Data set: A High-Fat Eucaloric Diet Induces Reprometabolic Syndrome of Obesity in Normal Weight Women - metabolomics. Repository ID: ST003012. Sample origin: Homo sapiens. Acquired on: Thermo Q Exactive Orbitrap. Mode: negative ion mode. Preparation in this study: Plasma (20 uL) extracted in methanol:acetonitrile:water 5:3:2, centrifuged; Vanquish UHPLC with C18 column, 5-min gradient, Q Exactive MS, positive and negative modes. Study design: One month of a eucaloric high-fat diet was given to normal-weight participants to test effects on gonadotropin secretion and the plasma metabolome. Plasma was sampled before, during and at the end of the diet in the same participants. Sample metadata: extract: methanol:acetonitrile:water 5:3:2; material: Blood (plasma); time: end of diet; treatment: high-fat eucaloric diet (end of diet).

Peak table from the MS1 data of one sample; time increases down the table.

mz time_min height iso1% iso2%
265.121 3.63 1.0e5 - -
147.075 3.63 1.0e5 - -
245.116 3.63 8.3e4 - -
150.049 3.63 6.9e4 - -
156.944 3.63 3.0e5 - -
116.933 3.63 2.8e5 - -
182.950 3.63 2.6e5 - -
132.922 3.63 2.6e5 - -
205.966 3.63 2.1e5 - -
116.962 3.63 1.9e5 - -
201.957 3.63 1.7e5 - -
117.931 3.63 1.6e5 - -
773.533 3.63 1.2e5 - -
125.928 3.63 1.1e5 - -
738.509 3.63 9.3e4 - -
579.358 3.63 8.9e4 - -
153.030 3.63 8.2e4 - -
259.095 3.63 7.7e4 - -
106.047 3.63 7.3e4 - -
114.008 3.64 2.2e5 - -
265.096 3.65 1.6e5 - -
159.999 3.65 1.9e5 - -
256.095 3.65 1.0e5 - -
269.116 3.65 9.7e4 - -
124.998 3.66 1.7e5 - -
109.014 3.66 1.5e5 - -
114.030 3.66 1.0e5 - -
106.010 3.66 1.5e5 - -
106.051 3.66 1.1e5 - -
156.039 3.66 8.9e4 - -
236.069 3.67 1.8e5 - -
203.057 3.67 1.6e5 - -
236.094 3.67 9.7e4 - -
112.050 3.67 8.5e4 - -
343.026 3.67 7.6e4 - -
177.041 3.67 3.8e5 - -
148.014 3.67 3.6e5 - -
135.019 3.67 3.4e5 - -
103.016 3.67 3.3e5 - -
149.009 3.67 3.2e5 - -
96.019 3.67 2.8e5 - -
189.041 3.67 2.7e5 - -
179.057 3.67 2.7e5 - -
179.020 3.67 2.3e5 - -
109.998 3.67 2.3e5 - -
139.025 3.67 2.2e5 - -
79.016 3.67 2.0e5 - -
188.021 3.67 1.9e5 - -
77.013 3.67 1.8e5 - -
100.014 3.67 1.8e5 - -
105.019 3.67 1.8e5 - -
141.029 3.67 1.7e5 - -
112.014 3.67 1.6e5 - -
99.990 3.67 1.6e5 - -
154.040 3.67 1.4e5 - -
106.016 3.67 1.4e5 - -
178.036 3.67 1.3e5 - -
162.049 3.67 1.3e5 - -
125.009 3.67 1.2e5 - -
110.023 3.67 1.2e5 - -
192.016 3.67 1.1e5 - -
191.020 3.67 1.0e5 - -
148.038 3.67 9.9e4 - -
200.021 3.67 9.9e4 - -
215.057 3.67 9.7e4 - -
210.053 3.67 7.7e4 - -
98.011 3.68 2.9e5 - -
140.939 3.68 1.2e5 - -
291.112 3.68 2.4e5 - -
292.132 3.68 1.2e5 - -
159.942 3.68 1.0e5 - -
213.078 3.68 9.5e4 - -
238.110 3.68 8.9e4 - -
211.081 3.68 7.7e4 - -
303.111 3.69 1.3e5 - -
117.931 3.69 1.1e5 - -
317.127 3.69 1.1e5 - -
346.154 3.69 6.4e4 - -
203.104 3.70 1.0e5 - -
112.003 3.70 9.2e4 - -
116.940 3.70 8.3e4 - -
180.031 3.70 1.3e5 - -
280.095 3.70 8.1e4 - -
248.069 3.70 7.8e4 - -
131.043 3.71 3.6e5 - -
84.008 3.71 3.4e5 - -
114.008 3.71 3.0e5 - -
145.038 3.71 1.8e5 - -
166.025 3.71 1.6e5 - -
166.015 3.71 1.2e5 - -
92.013 3.71 1.1e5 - -
66.016 3.71 9.7e4 - -
192.077 3.71 9.5e4 - -
164.009 3.71 8.5e4 - -
231.063 3.71 7.5e4 - -
197.065 3.71 8.3e4 - -
160.034 3.72 9.4e4 - -
185.070 3.72 6.0e4 - -
142.943 3.73 7.8e4 - -
206.068 3.73 7.1e4 - -
236.094 3.73 7.1e4 - -
267.100 3.73 9.3e4 - -
147.075 3.73 8.1e4 - -
100.925 3.73 7.9e4 - -
284.127 3.73 7.1e4 - -
885.550 3.74 3.1e5 - -
174.933 3.74 1.1e5 - -
262.988 3.74 1.1e5 - -
533.352 3.74 9.9e4 - -
866.465 3.74 8.3e4 85 -
284.268 3.74 8.1e4 - -
687.579 3.74 7.3e4 - -
84.021 3.74 6.8e4 - -
534.409 3.74 6.6e4 - -
192.089 3.74 6.3e4 - -
890.465 3.74 1.5e5 - -
106.036 3.75 3.3e5 - -
346.993 3.75 1.2e5 - -
87.839 3.75 9.0e4 - -
219.088 3.75 8.9e4 - -
179.093 3.75 8.4e4 - -
139.061 3.75 7.6e4 - -
288.073 3.76 1.4e5 - -
174.086 3.76 1.0e5 - -
84.724 3.76 7.3e4 - -
874.468 3.76 7.1e4 - -
453.271 3.76 6.8e4 - -
139.069 3.76 6.5e4 - -
148.087 3.76 6.2e4 - -
111.038 3.76 6.0e4 - -
112.050 3.76 1.2e5 - -
176.082 3.76 1.1e5 - -
891.468 3.76 1.0e5 - -
190.062 3.76 9.2e4 - -
152.082 3.76 8.7e4 - -
168.077 3.76 7.8e4 - -
215.093 3.76 7.0e4 - -
124.058 3.76 6.6e4 - -
886.554 3.77 1.2e5 - -
597.369 3.77 7.8e4 - -
85.173 3.77 7.6e4 - -
698.514 3.77 7.4e4 - -
141.066 3.77 6.4e4 - -
126.066 3.77 6.1e4 - -
750.546 3.77 1.9e5 62 -
87.839 3.77 1.5e5 - -
84.725 3.77 1.1e5 - -
862.434 3.77 1.1e5 60 -
579.358 3.77 1.1e5 49 -
724.530 3.77 1.1e5 - -
238.913 3.77 1.1e5 - -
810.509 3.77 8.6e4 - -
817.581 3.77 8.2e4 - -
742.540 3.77 7.4e4 - -
87.951 3.77 7.3e4 - -
207.105 3.77 5.9e4 - -
86.062 3.77 5.4e4 - -
160.935 3.78 3.9e5 - -
256.846 3.78 3.5e5 - -
285.083 3.78 3.3e5 - -
119.035 3.78 1.9e5 - -
351.203 3.78 1.2e5 - -
257.847 3.78 8.5e4 - -
858.528 3.78 8.0e4 68 -
804.569 3.78 7.6e4 - -
201.906 3.78 6.2e4 - -
786.508 3.78 6.0e4 - -
834.526 3.78 4.8e4 - -
252.904 3.78 6.6e4 - -
173.056 3.79 2.0e5 - -
116.034 3.79 1.5e5 - -
180.972 3.79 1.4e5 - -
248.961 3.79 8.7e4 - -
470.152 3.79 7.7e4 - -
102.955 3.79 6.9e4 - -
142.928 3.79 6.1e4 - -
116.938 3.79 5.9e4 - -
857.676 3.79 5.5e4 60 -
262.976 3.79 5.3e4 - -
129.975 3.79 4.9e4 - -
342.000 3.79 2.1e5 - -
227.960 3.79 1.8e5 - -
387.115 3.79 1.8e5 - -
145.923 3.79 1.6e5 - -
128.958 3.79 1.4e5 - -
443.921 3.79 1.4e5 - -
828.577 3.79 1.4e5 39 -
461.965 3.79 1.3e5 - -
165.018 3.79 1.2e5 - -
830.494 3.79 9.4e4 - -
159.040 3.79 8.9e4 - -
102.018 3.79 8.8e4 - -
341.109 3.79 7.9e4 - -
137.023 3.79 7.8e4 - -
130.050 3.79 6.3e4 - -
125.023 3.79 6.1e4 - -
154.995 3.79 5.6e4 - -
157.900 3.79 5.4e4 - -
272.821 3.79 5.3e4 - -
174.886 3.79 5.2e4 - -
161.935 3.79 4.7e4 - -
113.925 3.79 4.3e4 - -
664.384 3.79 4.1e4 - -
142.050 3.79 3.9e4 - -
588.331 3.80 3.8e5 32 -
524.279 3.80 3.4e5 31 -
564.331 3.80 1.7e5 30 -
745.551 3.80 8.4e4 - -
116.936 3.80 5.7e4 - -
131.070 3.80 5.5e4 - -
620.357 3.80 3.3e4 - -
478.294 3.81 3.2e5 28 -
476.279 3.81 1.1e5 - -
578.347 3.81 7.8e4 - -
652.384 3.81 6.9e4 - -
826.561 3.81 6.6e4 51 -
115.002 3.81 6.4e4 - -
720.410 3.81 4.9e4 - -
241.145 3.81 4.4e4 - -
221.082 3.81 4.1e4 - -
189.058 3.81 3.8e4 - -
116.923 3.81 3.6e5 - -
348.998 3.81 2.7e5 - -
172.997 3.81 2.2e5 - -
117.018 3.81 1.8e5 - -
602.347 3.81 1.7e5 32 -
137.891 3.81 1.4e5 - -
306.077 3.81 1.1e5 - -
155.990 3.81 1.1e5 - -
506.326 3.81 9.8e4 - -
203.082 3.81 8.2e4 - -
854.497 3.81 5.8e4 - -
368.985 3.81 5.7e4 - -
138.970 3.81 4.2e4 - -
747.567 3.82 2.8e5 48 -
348.000 3.82 2.5e5 - -
161.913 3.82 1.9e5 - -
816.578 3.82 1.6e5 - -
761.582 3.82 1.6e5 50 -
878.499 3.82 1.0e5 66 -
215.009 3.82 1.0e5 - -
528.310 3.82 8.6e4 - -
351.998 3.82 7.9e4 - -
183.934 3.82 7.9e4 - -
102.931 3.82 7.0e4 - -
566.348 3.82 6.6e4 - -
198.931 3.82 6.1e4 - -
666.400 3.82 5.1e4 - -
164.071 3.82 4.8e4 - -
694.394 3.82 4.0e4 - -
125.928 3.82 3.3e4 - -
239.078 3.82 3.4e5 - -
235.974 3.82 2.7e5 - -
272.884 3.82 2.3e5 - -
192.911 3.82 2.3e5 - -
101.932 3.82 2.2e5 - -
129.054 3.82 1.6e5 - -
299.099 3.82 1.2e5 - -
98.938 3.82 1.1e5 - -
174.933 3.82 1.0e5 - -
638.368 3.82 1.0e5 40 -
278.964 3.82 9.5e4 - -
634.337 3.82 8.3e4 - -
116.941 3.82 7.8e4 - -
480.310 3.82 7.3e4 - -
241.092 3.82 7.2e4 - -
624.353 3.82 7.2e4 - -
143.107 3.82 6.4e4 - -
722.426 3.82 6.2e4 - -
157.086 3.82 6.2e4 - -
116.914 3.82 6.0e4 - -
99.007 3.82 6.0e4 - -
273.883 3.82 5.8e4 - -
568.363 3.82 5.5e4 - -
217.046 3.82 4.6e4 - -
117.923 3.82 4.6e4 - -
759.567 3.82 4.6e4 - -
162.019 3.82 4.4e4 - -
680.379 3.82 4.0e4 - -
842.592 3.82 3.8e4 - -
145.097 3.83 3.8e5 - -
234.976 3.83 3.4e5 - -
119.033 3.83 2.8e5 - -
220.960 3.83 2.4e5 - -
221.958 3.83 2.0e5 - -
177.967 3.83 1.8e5 - -
519.261 3.83 1.5e5 36 -
142.974 3.83 8.5e4 - -
344.006 3.83 8.5e4 - -
157.122 3.83 8.1e4 - -
156.990 3.83 7.3e4 - -
142.943 3.83 6.5e4 - -
85.028 3.83 6.2e4 - -
153.066 3.83 5.2e4 - -
500.279 3.83 3.1e5 30 -
236.971 3.83 1.4e5 - -
221.121 3.83 8.9e4 - -
145.032 3.83 7.9e4 - -
176.894 3.83 6.3e4 - -
171.047 3.83 5.9e4 - -
271.941 3.83 5.6e4 - -
114.055 3.83 5.2e4 - -
213.085 3.83 5.0e4 - -
299.045 3.83 4.6e4 - -
130.964 3.83 3.8e4 - -
119.932 3.83 3.8e4 - -
171.138 3.83 3.7e4 - -
156.000 3.84 7.4e4 - -
136.990 3.84 4.3e4 - -
232.869 3.85 8.9e4 - -
146.024 3.85 4.7e4 - -
193.099 3.85 3.0e4 - -
88.039 3.85 7.7e4 - -
233.867 3.85 5.1e4 - -
108.044 3.85 4.5e4 - -
521.276 3.86 9.4e4 - -
201.957 3.86 7.2e4 - -
145.061 3.86 6.6e4 - -
613.264 3.86 6.1e4 - -
622.335 3.86 5.2e4 - -
168.042 3.86 3.9e4 - -
608.321 3.86 1.9e5 27 -
103.002 3.86 1.5e5 - -
201.135 3.86 1.1e5 - -
222.955 3.86 9.4e4 - -
256.236 3.86 8.8e4 - -
297.244 3.86 7.6e4 - -
253.217 3.86 5.6e4 - -
269.212 3.86 3.8e4 - -
151.070 3.86 3.5e4 - -
389.310 3.87 3.0e5 25 -
281.249 3.87 2.1e5 30 -
219.851 3.87 9.3e4 - -
105.018 3.87 8.6e4 - -
117.931 3.87 8.2e4 - -
176.970 3.87 7.5e4 - -
227.201 3.87 4.4e4 - -
295.228 3.87 4.2e4 - -
146.101 3.87 3.5e4 - -
113.925 3.87 2.9e4 - -
116.071 3.87 6.2e4 - -
117.019 3.87 6.1e4 - -
199.062 3.87 5.2e4 - -
134.059 3.87 4.8e4 - -
190.062 3.87 4.5e4 - -
229.084 3.87 4.2e4 - -
170.046 3.87 4.0e4 - -
170.072 3.87 3.9e4 - -
135.038 3.87 3.9e4 - -
148.070 3.87 3.8e4 - -
148.087 3.87 3.6e4 - -
139.069 3.87 3.0e4 - -
214.109 3.87 2.9e4 - -
131.081 3.88 2.0e5 - -
612.262 3.88 1.5e5 - -
130.086 3.88 1.1e5 - -
122.974 3.88 8.9e4 - -
279.233 3.88 6.9e4 - -
112.936 3.88 5.3e4 - -
452.279 3.88 5.2e4 - -
254.997 3.88 5.1e4 - -
126.055 3.88 4.6e4 - -
130.956 3.88 4.6e4 - -
316.779 3.88 3.7e4 - -
284.268 3.88 3.5e4 - -
177.041 3.88 3.4e4 - -
196.910 3.88 2.9e4 - -
206.944 3.89 1.8e5 - -
207.942 3.89 1.2e5 - -
171.102 3.89 7.7e4 - -
160.087 3.89 4.1e4 - -
290.964 3.89 4.1e4 - -
112.998 3.89 3.4e4 - -
257.925 3.89 1.5e5 - -
240.982 3.89 7.7e4 - -
104.034 3.89 6.0e4 - -
123.038 3.89 4.1e4 - -
218.104 3.89 3.8e4 - -
163.952 3.90 1.4e5 - -
228.064 3.90 8.9e4 - -
193.926 3.90 8.7e4 - -
208.940 3.90 7.6e4 - -
134.895 3.90 6.6e4 - -
168.042 3.90 5.0e4 - -
131.060 3.90 4.5e4 - -
218.992 3.90 4.1e4 - -
116.936 3.90 4.1e4 - -
242.080 3.90 4.0e4 - -
115.002 3.90 3.8e4 - -
176.894 3.90 3.5e4 - -
142.050 3.90 3.0e4 - -
161.936 3.90 2.9e4 - -
116.948 3.90 5.2e4 - -
276.948 3.90 4.9e4 - -
162.966 3.90 3.7e4 - -
125.071 3.91 5.9e4 - -
139.061 3.91 5.0e4 - -
176.057 3.91 4.7e4 - -
242.176 3.91 3.5e4 - -
197.901 3.91 1.5e5 - -
